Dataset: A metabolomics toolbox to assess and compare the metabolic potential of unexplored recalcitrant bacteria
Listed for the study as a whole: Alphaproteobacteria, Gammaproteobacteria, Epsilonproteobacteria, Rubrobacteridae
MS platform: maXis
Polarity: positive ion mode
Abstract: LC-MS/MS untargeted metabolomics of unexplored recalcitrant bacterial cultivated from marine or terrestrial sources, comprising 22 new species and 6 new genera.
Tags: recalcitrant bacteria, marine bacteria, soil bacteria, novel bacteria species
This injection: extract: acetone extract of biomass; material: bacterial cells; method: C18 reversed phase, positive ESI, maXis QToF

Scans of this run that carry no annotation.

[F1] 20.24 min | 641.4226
215.1279 (10), 309.2782 (23), 641.4222 (999)

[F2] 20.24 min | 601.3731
215.1266 (16), 309.2780 (32), 310.2813 (8), 568.3403 (9), 599.4011 (8), 601.3727 (999)

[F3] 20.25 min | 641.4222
215.1279 (7), 309.2794 (14), 604.8804 (7), 641.4224 (999)

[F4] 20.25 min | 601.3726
215.1279 (13), 309.2777 (36), 310.2837 (7), 568.3356 (16), 568.8387 (11), 599.4031 (24), 601.3730 (999)

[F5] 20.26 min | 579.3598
215.1271 (16), 309.2781 (43), 310.2821 (15), 546.3229 (8), 579.3601 (999)

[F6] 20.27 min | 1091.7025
809.4472 (42), 810.4547 (11), 903.6000 (27), 904.6055 (12), 1025.6348 (9), 1089.6870 (18), 1091.7042 (999)

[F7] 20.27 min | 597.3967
215.1280 (11), 309.2792 (19), 560.8512 (9), 595.3752 (10), 597.3958 (999)

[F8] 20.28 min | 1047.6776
309.2777 (12), 765.4217 (23), 837.4434 (6), 859.5710 (19), 860.5742 (7), 1045.6624 (21), 1047.6779 (999)

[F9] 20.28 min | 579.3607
215.1282 (13), 309.2788 (30), 310.2825 (9), 546.3264 (19), 546.8258 (9), 579.3598 (999)

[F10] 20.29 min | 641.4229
309.2780 (12), 641.4221 (999)

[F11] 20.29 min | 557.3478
215.1263 (12), 226.9518 (14), 309.2789 (37), 555.3752 (38), 557.3471 (999)

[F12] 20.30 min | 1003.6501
226.9507 (7), 309.2790 (11), 721.3954 (12), 1001.6353 (22), 1003.6509 (999)

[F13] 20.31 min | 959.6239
226.9504 (5), 309.2789 (11), 677.3679 (9), 771.5200 (6), 957.6061 (16), 959.6246 (999)

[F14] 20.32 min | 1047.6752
765.4205 (37), 859.5715 (27), 981.6088 (25), 982.6068 (12), 1045.6593 (27), 1047.6764 (999)

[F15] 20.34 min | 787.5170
785.5389 (31), 787.5175 (999)

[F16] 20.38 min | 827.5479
90.9764 (12), 226.9516 (21), 309.2783 (15), 825.5309 (18), 827.5476 (999)

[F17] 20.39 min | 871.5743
226.9505 (21), 869.5565 (32), 871.5732 (999)

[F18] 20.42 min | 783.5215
781.5072 (40), 783.5212 (999)

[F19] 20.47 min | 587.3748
309.2777 (26), 587.3755 (999)

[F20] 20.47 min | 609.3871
607.3757 (29), 609.3890 (999)

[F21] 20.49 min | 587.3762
309.2790 (32), 585.3697 (29), 587.3760 (999)

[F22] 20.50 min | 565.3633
90.9767 (130), 158.9642 (28), 226.9512 (340), 294.9406 (37), 309.2785 (25), 362.9265 (30), 565.3625 (999)

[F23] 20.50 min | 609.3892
309.2790 (38), 606.8797 (37), 607.8862 (35), 609.3882 (999)

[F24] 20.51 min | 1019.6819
737.4246 (25), 1017.6653 (172), 1019.6806 (999)

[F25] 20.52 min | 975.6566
90.9765 (53), 158.9650 (18), 226.9511 (39), 362.9250 (25), 430.9130 (23), 909.6115 (18), 973.6411 (112), 975.6564 (999)

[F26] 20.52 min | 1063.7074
226.9515 (49), 1061.6920 (321), 1063.7079 (999)

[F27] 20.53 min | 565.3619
90.9764 (175), 158.9638 (54), 226.9512 (517), 294.9386 (34), 362.9261 (87), 565.3620 (999)

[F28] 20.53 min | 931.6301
929.6123 (70), 931.6303 (999)

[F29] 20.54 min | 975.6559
90.9767 (62), 158.9638 (21), 226.9520 (53), 362.9250 (30), 430.9143 (35), 973.6402 (220), 975.6558 (999)

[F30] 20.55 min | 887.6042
90.9771 (26), 226.9509 (37), 885.5866 (42), 887.6049 (999)

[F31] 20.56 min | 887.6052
226.9514 (30), 885.5897 (83), 887.6052 (999)

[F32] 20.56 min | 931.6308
929.6152 (227), 931.6309 (999)

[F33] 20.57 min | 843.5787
226.9508 (38), 841.5632 (39), 843.5784 (999)

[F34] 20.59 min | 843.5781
90.9766 (33), 226.9512 (45), 841.5630 (81), 843.5787 (999)

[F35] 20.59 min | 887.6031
885.5901 (213), 887.6038 (999)

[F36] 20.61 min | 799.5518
226.9515 (98), 323.2943 (55), 797.5383 (52), 799.5529 (999)

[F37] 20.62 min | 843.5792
90.9766 (53), 226.9515 (54), 841.5627 (192), 843.5772 (999)

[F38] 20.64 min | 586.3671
584.4172 (36), 586.3669 (999)

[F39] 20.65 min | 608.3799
606.3873 (43), 606.8796 (37), 608.3805 (999)

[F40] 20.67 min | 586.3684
585.3947 (48), 586.3675 (999)

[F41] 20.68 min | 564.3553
226.9516 (44), 564.3544 (999)

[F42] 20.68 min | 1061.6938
1059.6748 (36), 1061.6913 (999)

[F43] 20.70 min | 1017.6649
1015.6484 (36), 1017.6659 (999)

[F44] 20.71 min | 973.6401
971.6275 (41), 973.6399 (999)

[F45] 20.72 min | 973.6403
971.6245 (37), 973.6403 (999)

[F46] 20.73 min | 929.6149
928.6038 (40), 929.6140 (999)

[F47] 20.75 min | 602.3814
90.9768 (16), 199.1331 (28), 265.9618 (24), 602.3801 (999)

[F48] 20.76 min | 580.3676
199.1319 (17), 283.2639 (17), 580.3676 (999)

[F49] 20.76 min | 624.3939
90.9763 (22), 199.1322 (20), 226.9510 (30), 283.2628 (27), 622.3899 (39), 624.3920 (999)

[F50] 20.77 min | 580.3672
199.1334 (20), 242.9253 (13), 283.2649 (19), 580.3670 (999)

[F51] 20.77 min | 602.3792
90.9764 (17), 199.1322 (27), 226.9507 (18), 265.9620 (21), 283.2625 (19), 599.8722 (18), 602.3796 (999)

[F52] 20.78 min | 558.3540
226.9513 (19), 558.3544 (999)

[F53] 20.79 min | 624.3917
199.1324 (36), 226.9515 (40), 283.2631 (26), 558.3552 (27), 622.3908 (27), 624.3919 (999)

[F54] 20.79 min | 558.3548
199.1334 (17), 226.9511 (18), 558.3546 (999)

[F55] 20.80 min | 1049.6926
793.4546 (24), 1047.6589 (18), 1049.6917 (999)

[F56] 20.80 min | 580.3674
199.1317 (14), 580.3671 (999)

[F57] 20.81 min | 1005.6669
1004.6469 (77), 1005.6662 (999)

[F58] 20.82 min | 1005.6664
749.4272 (16), 1005.6650 (999)

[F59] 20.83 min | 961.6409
960.6213 (57), 961.6393 (999)

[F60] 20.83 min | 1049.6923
931.5947 (35), 1049.6904 (999)

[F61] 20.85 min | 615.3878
199.1323 (24), 309.2786 (17), 310.2831 (7), 613.4281 (7), 615.3886 (999)

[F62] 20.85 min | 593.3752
199.1335 (16), 309.2787 (12), 593.3752 (999)

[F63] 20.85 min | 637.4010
199.1328 (21), 226.9509 (20), 309.2774 (23), 635.4042 (6), 637.4014 (999)

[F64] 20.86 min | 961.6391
960.6192 (168), 961.6393 (999)

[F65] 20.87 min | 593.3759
199.1336 (23), 309.2788 (19), 593.3758 (999)

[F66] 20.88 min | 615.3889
199.1325 (28), 200.1359 (5), 309.2789 (20), 615.3885 (999)

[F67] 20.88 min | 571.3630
199.1324 (12), 309.2784 (9), 540.3527 (8), 571.3628 (999)

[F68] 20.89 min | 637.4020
199.1324 (30), 200.1372 (7), 226.9512 (24), 309.2783 (20), 310.2815 (6), 571.3608 (19), 571.8646 (11), 637.4016 (999)

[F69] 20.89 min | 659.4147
199.1321 (34), 309.2781 (29), 593.3731 (39), 593.8754 (24), 594.3804 (11), 628.4120 (19), 657.4521 (14), 659.4133 (999)

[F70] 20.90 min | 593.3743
199.1332 (24), 309.2781 (16), 593.3751 (999)

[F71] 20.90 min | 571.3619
199.1330 (11), 309.2780 (13), 540.3530 (10), 571.3622 (999)

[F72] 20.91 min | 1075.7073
793.4533 (30), 794.4573 (10), 865.4725 (11), 879.4867 (6), 903.6008 (23), 904.6006 (12), 1073.6998 (6), 1075.7092 (999)

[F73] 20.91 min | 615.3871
199.1327 (20), 309.2791 (18), 549.3487 (20), 549.8522 (9), 613.4272 (7), 615.3885 (999)

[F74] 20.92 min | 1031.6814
749.4270 (18), 750.4295 (6), 821.4485 (6), 835.4648 (6), 859.5720 (11), 1029.6769 (5), 1031.6830 (999)
